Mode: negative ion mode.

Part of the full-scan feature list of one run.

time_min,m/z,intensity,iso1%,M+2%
14.05,171.834,1.2e1,-,-
14.05,104.911,1.2e1,-,-
14.05,127.865,7.1e0,-,-
14.06,573.430,3.4e1,-,-
14.06,793.412,1.0e1,-,-
14.06,819.485,7.1e0,-,-
14.07,669.500,5.3e1,-,-
14.07,180.859,3.5e1,-,-
14.07,159.867,1.5e1,-,-
14.07,518.956,1.1e1,-,-
14.09,486.290,2.4e1,-,-
14.09,102.946,1.7e1,-,-
14.10,684.524,4.1e1,-,-
14.10,407.277,2.9e1,-,-
14.10,326.182,1.1e1,-,-
14.10,535.427,9.1e0,-,-
14.11,451.335,2.5e1,-,-
14.11,112.985,1.8e1,-,-
14.11,713.515,1.8e1,-,-
14.11,409.262,1.3e1,-,-
14.12,485.280,6.3e1,-,-
14.12,161.865,1.9e1,-,-
14.15,114.934,1.3e1,-,-
14.16,683.515,7.0e1,-,-
14.16,467.323,1.8e1,-,-
14.16,316.729,1.3e1,-,-
14.16,195.814,2.8e1,-,-
14.16,160.842,2.5e1,-,-
14.16,197.812,2.3e1,-,-
14.16,469.301,1.1e1,-,-
14.17,174.830,6.5e1,-,-
14.17,144.907,1.3e1,-,-
14.18,481.324,3.0e1,-,-
14.18,178.865,2.7e1,-,-
14.18,208.829,1.5e1,-,-
14.18,326.178,1.3e1,-,-
14.18,118.901,1.1e1,-,-
14.19,182.860,2.5e1,-,-
14.19,125.874,1.5e1,-,-
14.20,180.861,3.1e1,-,-
14.20,681.513,2.2e1,-,-
14.20,176.830,2.1e1,-,-
14.20,161.872,1.5e1,-,-
14.20,349.227,1.5e1,-,-
14.20,607.271,1.1e1,-,-
14.21,697.510,4.4e1,-,-
14.21,137.008,2.0e1,-,-
14.22,485.279,5.1e1,36,-
14.22,713.526,1.9e1,-,-
14.22,127.875,1.4e1,-,-
14.22,574.463,7.1e0,-,-
14.22,161.866,2.0e1,-,-
14.22,206.827,9.1e0,-,-
14.23,670.509,3.2e1,-,-
14.23,162.841,2.3e1,-,-
14.23,699.493,2.0e1,-,-
14.24,505.325,8.1e0,-,-
14.25,411.255,3.6e1,-,-
14.25,137.875,6.9e0,-,-
14.26,714.482,1.3e1,-,-
14.27,574.437,1.4e1,-,-
14.28,699.494,3.0e1,-,-
14.28,159.872,1.6e1,-,-
14.28,518.959,1.0e1,-,-
14.29,485.279,6.2e1,-,-
14.29,451.338,2.9e1,-,-
14.29,117.928,2.5e1,-,-
14.29,102.944,1.6e1,-,-
14.29,551.175,8.1e0,-,-
14.30,160.842,1.9e1,-,-
14.32,197.810,3.3e1,-,-
14.32,140.867,2.6e1,-,-
14.32,127.870,1.4e1,-,-
14.32,118.933,1.1e1,-,-
14.33,707.127,6.3e0,-,-
14.33,138.871,5.5e1,-,-
14.33,100.931,4.8e1,-,-
14.33,176.833,1.8e1,-,-
14.33,112.985,1.6e1,-,-
14.33,507.357,7.1e0,-,-
14.34,162.842,2.7e1,-,-
14.34,700.542,9.1e0,-,-
14.35,102.951,2.1e1,-,-
14.36,136.872,5.9e1,-,-
14.36,326.184,1.6e1,-,-
14.37,160.845,2.2e1,-,-
14.37,184.864,1.2e1,-,-
14.37,779.429,1.0e1,-,-
14.37,623.050,1.0e1,-,-
14.38,465.344,3.7e1,27,-
14.38,711.511,3.2e1,-,-
14.38,495.315,1.5e1,-,-
14.38,409.267,1.5e1,-,-
14.38,127.873,1.2e1,-,-
14.38,118.899,9.1e0,-,-
14.39,563.482,1.7e1,-,-
14.39,112.988,1.3e1,-,-
14.39,208.824,1.1e1,-,-
14.39,146.936,9.1e0,-,-
14.40,407.267,4.4e1,-,-
14.40,140.869,1.8e1,-,-
14.40,102.912,1.2e1,-,-
14.40,101.932,7.2e0,-,-
14.41,326.197,1.8e1,-,-
14.41,637.147,7.3e0,-,-
14.42,197.804,2.3e1,-,-
14.42,195.812,2.2e1,-,-
14.42,117.922,1.9e1,-,-
14.42,656.517,1.6e1,-,-
14.42,518.967,9.1e0,-,-
14.43,697.504,5.0e1,-,-
14.44,134.877,6.0e1,-,-
14.44,700.522,1.9e1,-,-
14.44,485.283,6.0e1,-,-
14.44,481.329,3.2e1,-,-
14.44,178.863,2.1e1,-,-
14.44,682.538,1.2e1,-,-
14.44,810.371,1.1e1,-,-
14.44,642.463,8.1e0,-,-
14.45,486.280,2.2e1,-,-
14.45,713.179,1.6e1,-,-
14.45,668.507,1.3e1,-,-
14.45,784.430,7.1e0,-,-
14.46,699.512,2.6e1,-,-
14.46,606.253,2.1e1,-,-
14.46,113.927,8.1e0,-,-
14.47,545.477,1.4e1,-,-
14.48,349.240,1.9e1,-,-
14.48,102.908,1.0e1,-,-
14.48,625.060,7.1e0,-,-
14.49,698.516,3.7e1,-,-
14.49,114.937,1.2e1,-,-
14.49,100.930,5.4e1,-,-
14.49,197.810,2.3e1,-,-
14.49,709.543,2.2e1,-,-
14.49,102.941,1.6e1,-,-
14.51,326.191,2.0e1,-,-
14.52,326.184,2.1e1,-,-
14.52,561.447,1.4e1,-,-
14.53,669.501,6.9e1,-,-
14.53,178.860,2.8e1,-,-
14.54,670.520,4.1e1,-,-
14.54,195.807,2.6e1,-,-
14.54,182.862,2.5e1,-,-
14.54,780.437,1.0e1,-,-
14.55,653.419,3.3e1,-,-
14.55,778.426,1.6e1,-,-
14.55,159.877,1.4e1,-,-
14.55,102.954,1.0e1,-,-
14.56,127.872,1.2e1,-,-
14.58,699.503,3.3e1,-,-
14.58,178.867,3.3e1,-,-
14.58,681.529,2.3e1,-,-
14.59,485.281,5.6e1,-,-
14.59,843.599,9.1e0,-,-
14.59,549.458,9.1e0,-,-
14.59,714.185,9.1e0,-,-
14.59,102.915,9.1e0,-,-
14.60,182.857,2.4e1,-,-
14.60,720.537,1.0e1,-,-
14.60,559.190,8.1e0,-,-
14.60,134.881,6.1e1,-,-
14.60,668.507,2.2e1,-,-
14.61,195.812,1.4e1,-,-
14.61,779.436,1.3e1,-,-
14.62,117.926,2.7e1,-,-
14.63,667.506,2.3e1,-,-
14.63,161.868,1.6e1,-,-
14.63,125.925,1.5e1,-,-
14.64,176.825,2.1e1,-,-
14.65,481.338,3.3e1,-,-
14.65,541.445,1.0e1,-,-
14.65,160.844,2.3e1,-,-
14.66,100.931,5.7e1,-,-
14.67,697.496,7.0e1,-,-
14.67,573.436,6.4e1,-,-
14.67,407.264,5.2e1,-,-
14.67,712.501,3.7e1,-,-
14.67,349.238,1.7e1,-,-
14.67,719.518,1.4e1,-,-
14.67,725.532,1.3e1,-,-
14.68,180.863,2.9e1,-,-
14.69,197.810,2.7e1,-,-
14.70,485.289,7.0e1,-,-
14.70,162.839,2.6e1,-,-
14.70,699.480,2.5e1,-,-
14.70,140.868,1.9e1,-,-
14.70,845.600,1.5e1,-,-
14.70,553.459,7.1e0,-,-
14.71,655.499,4.4e1,-,-
14.71,437.335,3.5e1,-,-
14.71,684.518,6.1e1,-,-
14.71,670.508,4.5e1,-,-
14.71,178.869,2.5e1,-,-
14.71,459.312,1.3e1,-,-
14.72,485.284,5.4e1,-,-
14.72,479.325,1.8e1,-,-
14.73,495.325,1.8e1,-,-
14.73,199.852,1.3e1,-,-
14.74,117.926,2.8e1,-,-
